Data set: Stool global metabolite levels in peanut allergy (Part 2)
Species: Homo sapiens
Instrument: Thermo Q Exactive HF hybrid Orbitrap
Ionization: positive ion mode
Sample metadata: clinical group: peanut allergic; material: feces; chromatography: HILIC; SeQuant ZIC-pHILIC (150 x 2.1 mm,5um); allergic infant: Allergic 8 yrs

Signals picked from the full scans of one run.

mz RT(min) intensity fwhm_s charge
494.2265 5.49 1.6e5 25 -
310.1278 5.49 1.5e5 16 -
125.0370 5.52 3.8e5 23 -
125.0712 5.52 2.9e5 43 -
238.1187 5.52 2.4e5 43 -
147.0637 5.52 2.0e5 23 -
146.9807 5.52 1.9e5 22 -
242.1377 5.52 1.8e5 52 -
232.1183 5.54 3.8e5 37 -
140.0709 5.54 2.6e5 8 -
260.1481 5.54 2.2e5 41 -
209.0922 5.54 2.1e5 25 -
273.1433 5.54 1.8e5 80 -
220.1090 5.54 1.6e5 18 -
242.1508 5.54 1.4e5 21 -
282.1438 5.54 1.4e5 27 -
298.1296 5.57 5.5e5 35 -
230.1380 5.57 3.1e5 50 -
254.1032 5.57 3.0e5 93 -
182.1024 5.57 2.4e5 9 -
234.1539 5.57 2.4e5 29 -
208.0999 5.57 2.3e5 16 -
256.1898 5.57 2.0e5 56 -
327.1027 5.57 1.9e5 20 -
124.0896 5.57 1.7e5 19 -
123.7126 5.57 1.4e5 27 -
174.0553 5.59 6.4e5 23 -
472.2422 5.59 6.3e5 27 -
198.0876 5.59 5.0e5 33 -
277.1121 5.59 4.8e5 29 -
214.1076 5.59 3.5e5 21 -
250.1792 5.59 3.1e5 29 -
230.1396 5.59 3.0e5 53 -
237.0878 5.59 2.6e5 25 -
270.1435 5.59 2.1e5 43 -
183.1019 5.59 1.8e5 32 -
274.1755 5.59 1.5e5 32 -
277.1101 5.61 4.9e5 26 1
220.1010 5.61 4.5e5 20 -
174.0766 5.61 2.3e5 11 -
